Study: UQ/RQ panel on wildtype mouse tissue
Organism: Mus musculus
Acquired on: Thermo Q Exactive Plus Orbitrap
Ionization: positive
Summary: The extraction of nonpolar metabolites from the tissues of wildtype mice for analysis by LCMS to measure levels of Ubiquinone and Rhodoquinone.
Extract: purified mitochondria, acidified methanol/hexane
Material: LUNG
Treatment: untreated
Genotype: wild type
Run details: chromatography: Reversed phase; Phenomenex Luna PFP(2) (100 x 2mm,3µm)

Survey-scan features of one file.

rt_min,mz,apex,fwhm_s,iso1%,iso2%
0.02,837.557,4.2e4,1,-,-
0.02,870.711,1.4e4,1,-,-
0.05,880.600,1.8e4,12,-,-
0.09,814.551,1.6e4,1,-,-
0.11,814.539,1.8e4,1,-,-
0.12,812.541,3.4e4,2,-,-
0.13,870.711,1.7e4,2,-,-
0.17,724.533,1.4e4,2,-,-
0.17,837.532,4.1e4,6,-,-
0.18,812.543,3.5e4,1,62,-
0.18,845.695,1.7e4,4,-,-
0.19,837.558,3.7e4,3,-,-
0.19,870.706,1.5e4,8,-,-
0.24,837.533,4.2e4,5,-,-
0.25,846.616,2.1e4,11,-,-
0.27,812.519,4.2e4,9,-,-
0.28,845.698,1.7e4,7,-,-
0.30,837.559,3.5e4,3,-,-
0.33,845.675,1.4e4,1,-,-
0.33,848.622,1.3e4,21,-,-
0.34,870.710,1.4e4,3,-,-
0.34,911.546,1.3e4,2,-,-
0.35,812.542,3.6e4,3,-,-
0.35,736.574,1.6e4,2,-,-
0.37,837.559,3.7e4,3,-,-
0.38,644.908,1.7e4,2,-,-
0.38,674.259,1.5e4,2,103,-
0.38,615.561,1.6e4,1,43,-
0.38,674.424,1.5e4,2,-,-
0.38,659.750,1.7e4,1,-,-
0.38,682.629,1.6e4,2,-,-
0.38,681.765,1.4e4,2,-,-
0.39,699.844,1.7e4,1,-,-
0.39,673.627,1.7e4,2,-,-
0.39,664.621,1.5e4,2,-,-
0.39,691.037,1.4e4,2,-,-
0.39,708.846,1.3e4,2,-,-
0.39,837.531,3.7e4,2,-,-
0.39,682.234,2.2e4,2,-,-
0.39,700.041,1.9e4,3,-,-
0.39,682.427,1.7e4,2,-,-
0.39,638.402,1.5e4,1,-,-
0.39,664.820,1.5e4,1,-,-
0.39,687.207,1.4e4,2,-,-
0.39,708.646,1.8e4,2,-,-
0.39,814.537,1.8e4,16,-,-
0.39,655.815,1.8e4,2,-,-
0.39,637.567,1.7e4,2,-,-
0.39,691.237,1.5e4,2,-,-
0.39,647.210,1.3e4,2,-,-
0.40,630.232,1.5e4,2,-,-
0.40,735.265,1.4e4,2,-,-
0.40,656.014,1.6e4,2,-,-
0.40,673.225,1.4e4,2,-,-
0.42,760.466,2.3e4,5,-,-
0.43,782.974,1.6e4,4,-,-
0.43,812.518,4.0e4,4,-,-
0.44,738.448,3.3e4,4,-,-
0.45,738.951,2.6e4,4,54,-
0.45,847.628,1.4e4,2,-,-
0.45,716.435,4.3e4,4,73,-
0.46,694.925,3.6e4,4,-,-
0.46,717.440,2.4e4,4,-,-
0.46,814.538,2.3e4,2,-,-
0.46,760.961,2.0e4,4,-,-
0.46,820.602,1.6e4,3,-,-
0.46,872.634,1.4e4,3,-,-
0.46,837.559,5.2e4,8,-,-
0.47,630.552,1.9e4,8,-,-
0.47,914.762,1.6e4,3,-,-
0.47,793.574,2.9e4,5,65,-
0.47,635.463,1.7e4,4,-,-
0.47,820.606,1.7e4,3,-,-
0.47,817.462,1.5e4,2,36,-
0.47,742.540,1.4e4,5,-,-
0.47,686.540,1.4e4,3,-,-
0.47,846.615,3.3e4,7,-,-
0.47,748.524,2.6e4,4,74,-
0.47,954.785,2.3e4,2,52,-
0.47,709.515,2.0e4,1,-,-
0.47,952.775,1.9e4,4,58,-
0.47,642.514,1.8e4,3,-,-
0.47,610.625,1.8e4,2,50,-
0.47,767.551,1.5e4,7,-,-
0.48,746.573,3.9e4,4,42,-
0.48,848.633,2.4e4,4,-,-
0.48,672.525,2.1e4,4,52,-
0.48,880.601,2.1e4,19,70,-
0.48,774.596,1.9e4,2,-,-
0.48,607.374,1.9e4,5,-,-
0.48,756.555,1.9e4,5,-,-
0.48,680.491,1.9e4,2,45,-
0.48,814.551,1.8e4,2,-,-
0.48,718.540,1.7e4,3,-,-
0.48,658.510,1.7e4,3,-,-
0.48,695.425,1.7e4,5,-,-
0.48,796.556,1.7e4,3,-,-
0.48,616.467,1.6e4,3,-,-
0.48,660.488,1.4e4,3,-,-
0.48,926.759,5.4e4,3,55,-
0.48,724.533,4.3e4,3,57,16
0.48,708.499,4.3e4,2,-,-
0.48,809.585,3.5e4,4,-,-
0.48,634.455,3.5e4,4,-,-
0.48,750.543,3.3e4,4,44,78
0.48,722.505,3.3e4,4,-,-
0.48,678.481,3.2e4,3,48,-
0.48,692.522,2.9e4,4,57,-
0.48,785.591,2.8e4,3,-,-
0.48,856.578,2.8e4,4,51,-
0.48,768.563,2.7e4,5,48,34
0.48,874.716,2.7e4,3,-,-
0.48,644.500,2.5e4,3,-,-
0.48,892.676,2.5e4,3,57,-
0.48,732.553,2.3e4,4,49,-
0.48,720.559,2.2e4,4,42,-
0.48,600.470,2.0e4,4,-,-
0.48,688.524,1.9e4,3,-,-
0.48,716.548,1.7e4,3,-,-
0.48,614.484,1.7e4,4,-,-
0.48,621.439,1.5e4,2,-,-
0.48,884.749,1.4e4,3,-,-
0.48,870.705,3.9e4,3,56,-
0.48,886.765,3.0e4,2,57,-
0.48,874.741,2.8e4,1,-,-
0.48,744.571,1.9e4,4,-,-
0.48,730.567,1.8e4,4,-,-
0.48,772.592,1.5e4,2,-,-
0.48,832.588,5.1e4,4,47,-
0.48,696.436,4.9e4,2,39,-
0.48,648.378,4.1e4,1,28,-
0.48,763.608,4.1e4,5,-,-
0.48,692.406,3.7e4,1,37,-
0.48,740.453,3.3e4,1,-,-
0.48,736.435,3.0e4,1,36,-
0.48,641.369,1.5e4,3,54,-
0.48,702.536,1.5e4,3,-,-
0.48,605.361,1.3e4,2,-,-
0.49,923.392,4.5e4,1,-,-
0.49,604.350,4.4e4,1,-,-
0.49,702.284,4.1e4,1,24,-
0.49,911.417,4.0e4,1,-,-
0.49,744.274,3.3e4,1,26,61
0.49,812.622,2.6e4,1,-,-
0.49,694.799,2.3e4,1,-,-
0.49,959.369,2.2e4,1,-,-
0.49,828.546,2.1e4,5,50,-
0.49,724.266,1.7e4,1,-,-
0.49,601.733,1.5e4,1,59,-
0.49,601.183,1.9e4,1,-,-
0.51,680.489,1.4e4,3,-,-
0.53,837.533,3.9e4,2,-,-
0.53,809.584,1.7e4,2,-,-
0.53,793.564,1.4e4,2,-,-
0.60,620.442,1.5e4,1,-,-
0.62,722.497,1.4e4,2,-,-
0.63,812.521,3.8e4,5,-,-
0.64,634.459,2.0e4,2,-,-
0.64,814.536,1.6e4,8,-,-
0.64,870.710,1.5e4,2,-,-
0.65,736.579,1.8e4,5,-,-
0.65,845.693,1.7e4,1,-,-
0.65,724.530,1.6e4,3,-,-
0.66,814.700,2.3e4,61,-,-
0.66,812.541,3.6e4,3,-,-
0.66,651.535,1.4e4,64,-,-
0.67,813.685,3.8e4,23,-,-
0.67,616.465,2.0e4,3,36,-
0.67,845.697,1.7e4,5,-,-
0.67,768.559,1.6e4,9,-,-
0.67,630.551,1.4e4,35,-,-
0.68,837.532,3.9e4,2,-,-
0.69,812.518,3.9e4,4,-,-
0.69,832.588,2.4e4,20,-,-
0.69,674.508,1.6e4,2,-,-
0.70,837.558,4.0e4,2,-,-
0.70,856.581,1.9e4,25,-,-
0.71,910.545,2.5e4,37,-,-
0.72,909.541,4.3e4,67,-,-
0.72,882.607,1.5e4,18,-,-
0.72,680.486,1.9e4,17,-,-
0.72,692.524,1.7e4,13,56,-
0.73,837.533,3.7e4,2,-,-
0.73,880.599,2.4e4,96,-,-
0.73,870.710,1.5e4,4,-,-
0.73,911.555,1.4e4,26,-,-
0.74,927.761,1.4e4,94,-,-
0.74,925.513,1.5e4,22,55,-
0.75,906.602,3.8e4,137,-,-
0.75,926.758,1.9e4,15,-,-
0.76,833.440,1.4e4,3,-,-
0.76,870.706,1.5e4,8,-,-
0.77,785.589,1.6e4,17,-,-
0.77,793.573,1.9e4,18,-,-
0.78,848.630,1.4e4,5,-,-
0.78,634.455,1.9e4,14,-,-
0.79,837.559,3.6e4,3,-,-
0.79,814.553,1.6e4,1,-,-
0.81,814.538,1.5e4,3,-,-
0.82,809.585,2.0e4,23,-,-
0.82,736.579,1.7e4,13,-,-
0.82,789.641,2.9e4,6,-,-
0.82,724.528,1.7e4,11,-,-
0.83,660.489,1.5e4,2,-,-
0.84,884.598,3.7e4,2,55,-
0.84,616.465,1.9e4,3,42,-
0.85,812.542,4.1e4,2,-,-
0.87,686.202,3.4e4,217,-,-
0.87,812.519,4.1e4,8,-,-
0.88,814.548,1.8e4,2,-,-
0.88,889.574,2.3e4,21,38,-
0.88,629.548,4.5e4,52,-,-
0.89,768.830,1.5e4,1,-,-
0.89,789.469,5.5e4,1,-,-
0.89,768.249,1.6e4,1,-,-
0.89,688.584,2.0e4,1,-,-
0.89,824.601,1.6e4,2,37,-
0.90,812.520,4.7e4,5,-,-
0.90,837.558,3.8e4,6,-,-
0.90,837.532,4.2e4,3,58,-
0.90,846.617,2.3e4,93,-,-
0.91,785.587,1.4e4,11,-,-
0.94,854.578,1.6e4,5,49,-
0.94,870.711,1.5e4,2,-,-
0.95,820.603,3.4e4,2,45,-
0.96,837.557,3.5e4,2,-,-
0.96,889.580,1.8e4,1,-,-
0.96,793.571,1.6e4,5,-,-
0.96,680.488,1.6e4,2,-,-
0.98,776.571,4.6e4,3,50,-
0.98,870.708,1.7e4,7,-,-
0.98,767.548,1.6e4,12,-,-
0.99,814.536,1.8e4,30,-,-
0.99,837.531,3.7e4,2,-,-
1.00,766.548,3.2e4,69,-,-
1.00,724.529,1.7e4,50,-,-
1.01,812.519,4.3e4,4,-,-
1.01,837.558,3.9e4,1,-,-
1.01,722.504,2.7e4,7,49,-
1.03,845.696,1.8e4,10,-,-
1.04,678.479,3.0e4,7,-,-
1.04,813.686,3.5e4,38,-,-
1.05,679.481,1.4e4,6,-,-
1.05,812.518,3.8e4,1,-,-
1.07,812.542,3.5e4,2,-,-
1.07,618.346,1.4e4,2,-,-
1.07,634.455,3.1e4,7,-,-
1.07,618.352,1.6e4,2,-,-
1.08,635.459,1.5e4,5,-,-
1.09,870.700,1.4e4,1,-,-
1.09,747.572,1.5e4,7,-,-
1.09,837.558,3.9e4,4,-,-
1.10,833.593,1.4e4,30,-,-
1.10,746.569,2.9e4,12,-,-
1.10,863.564,1.4e4,26,59,-
1.11,812.541,3.6e4,2,-,-
1.12,870.713,1.4e4,2,-,-
1.14,702.537,3.3e4,6,50,-
1.14,793.573,1.8e4,62,-,-
1.15,812.518,3.9e4,3,-,-
1.15,793.567,1.6e4,2,-,-
1.15,812.542,3.5e4,3,-,-
1.16,882.606,1.4e4,24,36,-
1.17,789.640,3.1e4,38,-,-
1.17,672.528,1.6e4,5,59,-
1.18,845.696,1.6e4,8,-,-
1.20,615.489,4.5e4,3,-,-
1.21,616.479,1.4e4,2,-,-
1.21,856.572,1.4e4,1,-,-
1.21,892.666,2.3e4,5,56,33
1.22,870.709,1.5e4,5,-,-
1.23,812.518,4.0e4,7,-,-
1.24,837.532,4.1e4,13,-,-
1.25,837.557,3.6e4,1,-,-
1.26,848.631,3.3e4,3,51,-
1.26,809.585,1.9e4,30,-,-
1.26,785.588,1.5e4,12,-,-
1.28,804.604,4.1e4,3,-,-
1.29,856.581,1.4e4,12,-,-
1.29,805.609,2.0e4,3,-,-
1.30,837.559,3.5e4,10,-,-
1.31,845.697,1.6e4,4,-,-
1.31,928.771,2.2e4,48,-,-
1.31,870.710,1.6e4,7,-,-
1.33,812.541,3.5e4,1,-,-
1.36,837.531,3.7e4,2,-,-
1.38,692.523,1.7e4,40,-,-
1.38,604.537,2.2e4,133,-,-
1.38,722.498,1.5e4,2,-,-
1.40,889.575,2.1e4,73,-,-
1.41,732.552,1.3e4,7,-,-
1.41,813.539,2.4e4,96,-,-
1.44,814.533,1.5e4,3,-,-
1.44,847.628,1.4e4,53,-,-
1.45,837.531,3.8e4,2,-,-
1.46,870.709,1.5e4,6,-,-
1.46,862.652,3.4e4,3,-,-
1.47,816.714,2.5e4,68,-,-
1.47,812.519,4.3e4,11,-,-
1.48,629.515,5.1e4,2,-,-
1.48,834.257,2.1e4,106,-,-
1.49,845.697,1.7e4,14,-,-
1.53,837.559,3.6e4,4,-,-
1.55,837.532,3.7e4,2,-,-
1.55,814.537,1.6e4,15,-,-
1.55,870.691,1.4e4,3,-,-
1.56,775.599,2.6e4,4,-,-
1.57,837.558,3.2e4,2,-,-
1.58,837.533,3.7e4,1,-,-
1.60,812.518,4.0e4,7,-,-
1.61,880.594,1.8e4,3,-,-
1.62,732.556,2.0e4,9,-,-
1.65,837.558,3.4e4,3,-,-
1.68,845.697,1.8e4,4,-,-
1.68,812.540,3.5e4,2,-,-
1.70,925.513,1.4e4,44,-,-
1.70,870.709,1.5e4,2,-,-
1.71,837.532,3.5e4,2,-,-
1.74,812.516,3.6e4,2,-,-
1.75,870.709,1.6e4,1,-,-
1.75,643.520,3.8e4,4,-,-
1.76,636.324,1.6e4,5,41,-
1.76,925.510,1.9e4,12,-,-
1.80,863.565,1.4e4,21,-,-
1.82,837.558,3.4e4,5,-,-
1.82,785.588,1.6e4,9,-,-
1.83,814.537,1.5e4,11,-,-
1.83,814.551,1.5e4,2,-,-
1.83,600.474,1.4e4,14,-,-
1.84,681.489,1.6e4,5,-,-
1.85,813.687,3.6e4,31,-,-
1.85,812.540,3.6e4,7,-,-
1.86,743.557,1.3e4,2,-,-
1.87,837.558,3.3e4,3,-,-
1.88,845.698,1.8e4,24,-,-
1.89,665.463,1.5e4,61,-,-
1.89,910.547,1.7e4,31,-,-
1.90,837.531,3.5e4,4,-,-
1.91,761.219,1.8e4,152,-,-
1.95,746.574,1.6e4,14,-,-
1.97,812.541,3.5e4,1,-,-
1.97,814.550,1.5e4,3,-,-
1.97,635.469,1.5e4,6,-,-
1.97,785.592,1.4e4,3,-,-
1.97,812.518,4.1e4,8,-,-
1.97,615.470,1.5e4,2,-,-
1.98,814.536,1.6e4,8,-,-
1.98,615.464,1.5e4,2,-,-
1.99,812.540,3.5e4,2,-,-
2.02,837.558,3.4e4,9,-,-
2.02,812.518,4.1e4,6,-,-
2.02,841.569,1.5e4,2,-,-
2.07,816.691,1.9e4,1,-,-
2.08,838.533,1.7e4,1,-,-
2.09,838.539,2.1e4,7,-,-
2.11,845.676,1.3e4,1,-,-
2.16,814.533,1.7e4,3,-,-
2.16,813.686,3.9e4,2,-,-
2.16,768.565,1.8e4,1,-,-
2.16,814.700,2.1e4,32,-,-
2.18,838.558,1.6e4,5,-,-
2.18,793.574,1.8e4,11,-,-
2.18,841.575,1.6e4,12,-,-
2.19,813.695,3.7e4,7,-,-
2.19,858.598,3.1e4,3,-,-
2.19,870.708,2.9e4,7,-,-
2.19,866.675,1.9e4,2,-,-
2.19,746.577,1.9e4,30,-,-
2.19,952.772,1.5e4,4,42,-
2.19,614.399,1.4e4,3,-,-
2.19,874.740,2.0e4,5,-,-
2.19,892.682,1.7e4,3,-,-
2.20,785.585,3.1e4,4,-,-
2.20,892.675,2.1e4,3,51,-
2.20,793.583,1.8e4,2,-,-
2.20,871.713,1.6e4,2,-,-
2.20,623.465,1.4e4,2,-,-
2.20,828.551,4.8e4,4,53,-
2.20,816.714,2.8e4,18,-,-
2.20,922.726,2.4e4,3,63,35
2.20,886.766,2.0e4,4,55,-
2.20,644.487,5.1e4,3,50,20
2.20,780.553,4.7e4,4,41,-
2.20,603.455,3.0e4,3,36,38
2.20,804.553,2.4e4,4,54,-
2.20,626.476,1.7e4,2,-,-
2.20,814.551,1.5e4,3,49,-
2.20,954.788,1.5e4,6,-,-
2.20,846.616,1.9e4,3,-,-
2.21,812.620,2.8e4,3,-,-
2.21,814.677,2.3e4,3,-,-
2.21,626.470,1.5e4,2,-,-
2.21,830.553,2.1e4,4,-,-
2.21,794.587,1.9e4,6,-,-
2.23,820.597,1.4e4,3,-,-
2.24,812.535,3.7e4,10,-,-
2.25,819.592,1.8e4,1,-,-
2.27,838.538,2.0e4,5,-,-
2.27,814.535,1.5e4,7,-,-
2.27,709.505,1.4e4,75,-,-
